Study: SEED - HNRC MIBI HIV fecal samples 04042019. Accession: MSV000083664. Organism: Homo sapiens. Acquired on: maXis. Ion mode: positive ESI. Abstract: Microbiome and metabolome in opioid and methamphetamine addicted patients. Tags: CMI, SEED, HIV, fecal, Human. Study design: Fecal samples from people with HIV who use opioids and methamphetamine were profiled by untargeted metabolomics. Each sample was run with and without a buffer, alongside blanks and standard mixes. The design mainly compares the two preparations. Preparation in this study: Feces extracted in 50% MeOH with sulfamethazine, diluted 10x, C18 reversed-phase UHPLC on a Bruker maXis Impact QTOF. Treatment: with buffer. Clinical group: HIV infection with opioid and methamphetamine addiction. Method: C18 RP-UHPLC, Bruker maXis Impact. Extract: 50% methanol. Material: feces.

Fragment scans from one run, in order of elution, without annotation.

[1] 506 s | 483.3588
mz	rel. int.
133.0269	28
227.1109	999
228.1145	114
228.2376	16
256.2665	24
279.2394	40
283.2687	22
327.2363	56
341.2467	14
415.2847	20
481.3771	176
483.3591	745

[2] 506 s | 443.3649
mz	rel. int.
81.0724	90
95.0877	107
109.1051	186
137.1009	80
149.1032	82
165.0951	999
166.1026	104
167.0753	128
177.0953	300
205.1293	445
207.1128	104
217.1273	82
231.1455	92
443.3625	182

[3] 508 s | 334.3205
mz	rel. int.
69.0722	70
81.0361	52
81.0721	78
95.0891	95
98.0617	158
107.0874	65
109.1044	62
112.0799	56
121.1076	45
124.0801	57
151.0792	56
152.1103	46
332.3044	999
334.3194	503

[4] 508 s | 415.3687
mz	rel. int.
111.1199	28
123.0833	51
133.0287	31
135.0848	20
151.0802	999
152.0850	132
165.0957	42
176.0888	18
177.0963	58
191.1111	217
192.1167	28
205.1265	61
206.1351	13
327.2346	75

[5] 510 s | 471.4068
mz	rel. int.
90.0570	84
151.0802	12
163.0787	36
163.1507	14
165.0959	149
166.0988	18
177.0939	14
190.0905	20
205.1048	70
206.1098	13
270.2118	42
271.2122	15
307.1168	13
471.4074	999

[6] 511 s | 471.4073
mz	rel. int.
90.0584	101
163.0796	24
163.1545	15
165.0954	166
166.0964	13
177.0953	11
188.0817	12
191.1056	14
205.1035	46
206.1047	14
270.2144	54
307.1243	18
471.4084	999

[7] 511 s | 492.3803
mz	rel. int.
188.0773	106
292.1955	447
421.3390	231
492.3759	999

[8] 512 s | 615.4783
mz	rel. int.
337.2468	61
457.9911	29
540.0259	29
612.4382	29
613.4631	116
615.4769	999

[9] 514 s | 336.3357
mz	rel. int.
81.0722	67
83.0880	89
95.0884	130
97.1049	55
98.0613	39
109.1044	52
126.0945	80
154.1295	54
168.1443	48
221.2295	41
238.2220	35
266.2612	50
280.2662	77
336.3355	999

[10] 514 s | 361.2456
mz	rel. int.
361.2451	999
361.3362	118

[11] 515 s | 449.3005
mz	rel. int.
80.9519	39
128.9610	58
165.0976	40
184.8917	37
337.1694	51
344.0597	133
430.1343	114
431.1336	38
432.1321	41
449.3000	999

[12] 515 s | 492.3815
mz	rel. int.
171.0699	193
292.1984	755
492.3802	999

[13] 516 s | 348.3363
mz	rel. int.
93.0710	76
107.0890	53
109.1049	83
121.1066	62
168.1421	68
278.2554	60
348.3345	999

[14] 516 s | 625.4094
mz	rel. int.
331.9645	14
393.9840	25
413.9908	21
415.9838	16
456.0006	22
476.0085	28
478.0012	40
540.0225	126
541.0230	20
558.0312	37
622.0458	999
623.0493	239
623.3705	45
625.4095	61

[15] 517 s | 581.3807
mz	rel. int.
155.0124	26
203.0764	37
233.0910	27
299.1503	34
397.3786	137
398.3839	27
402.3788	27
581.3820	999

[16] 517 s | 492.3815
mz	rel. int.
292.1975	892
354.0813	202
421.3471	219
473.4965	267
492.3775	999

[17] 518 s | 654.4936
mz	rel. int.
276.2410	364
277.2229	162
278.2278	83
294.2507	999
295.2547	208
318.2293	87
336.2088	378
337.2123	129
353.3632	83
354.2216	351
355.2272	81
372.2267	236
597.4618	136
654.5021	97

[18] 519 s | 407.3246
mz	rel. int.
107.0912	25
121.1021	33
293.1410	25
405.2721	999
407.3214	203

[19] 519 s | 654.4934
mz	rel. int.
155.1117	53
259.2193	50
276.2388	380
277.2289	173
292.2330	64
294.2513	999
295.2520	202
336.2081	312
337.2132	92
354.2203	332
355.2223	80
372.2287	223
597.4605	121
619.4592	60

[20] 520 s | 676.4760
mz	rel. int.
109.1058	40
316.2379	40
327.2324	45
368.3406	174
394.2141	650
395.2135	150
396.2108	76
429.3130	79
637.4603	108
639.4686	38
641.4260	57
673.5331	54
674.5236	46
676.4741	999

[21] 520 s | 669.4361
mz	rel. int.
173.1380	31
277.2237	42
292.2339	63
352.2097	28
367.3797	59
368.3423	47
368.3795	43
407.3190	37
429.3069	43
494.5018	32
637.4565	31
667.4404	66
667.9312	73
669.4355	999

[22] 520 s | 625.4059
mz	rel. int.
331.9619	15
351.9685	13
393.9805	31
413.9880	19
415.9819	15
456.0015	27
476.0074	25
478.0018	43
540.0189	138
541.0189	23
558.0295	36
622.0448	999
623.0474	254
625.4091	66

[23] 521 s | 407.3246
mz	rel. int.
293.1412	40
305.2545	35
405.1816	43
405.2746	999
407.3233	632

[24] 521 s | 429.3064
mz	rel. int.
95.0907	75
120.0836	181
137.1014	58
147.0437	139
163.0825	47
165.0964	999
166.0573	37
166.0940	184
327.2381	178
409.3367	70
410.3409	36

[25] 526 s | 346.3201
mz	rel. int.
67.0577	41
81.0357	88
95.0514	29
95.0872	41
107.0896	95
112.0791	120
137.1406	46
138.0944	64
184.8957	29
346.3196	999

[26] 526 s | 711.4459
mz	rel. int.
133.0877	52
165.0944	29
233.1964	49
264.2752	22
277.2235	49
355.2248	44
377.2346	21
597.4362	29
708.9664	45
709.4811	26
711.4465	999

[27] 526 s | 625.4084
mz	rel. int.
331.9641	14
351.9700	13
393.9830	21
413.9871	16
415.9841	18
455.9999	28
476.0090	20
478.0038	42
540.0190	131
541.0236	19
558.0306	41
622.0444	999
623.0480	263
625.4081	76

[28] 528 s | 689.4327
mz	rel. int.
121.0689	21
149.0995	15
165.0927	23
233.1949	34
329.2509	40
343.2330	15
404.2532	16
637.3890	33
686.4753	20
686.5388	20
686.9571	19
687.4678	39
687.5226	63
689.4323	999

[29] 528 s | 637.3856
mz	rel. int.
117.0403	55
135.0530	35
165.0961	41
205.0635	42
329.2497	47
357.2089	33
359.2296	64
361.2422	49
634.1685	542
634.4980	31
635.1642	739
635.4395	44
635.5146	90
637.3840	999

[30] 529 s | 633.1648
mz	rel. int.
73.0492	61
165.0932	64
205.0628	75
223.0699	84
225.0659	82
267.0016	68
281.0563	86
283.0591	66
355.0815	83
356.0823	91
357.0794	176
373.1111	56
630.3843	75
633.1635	999
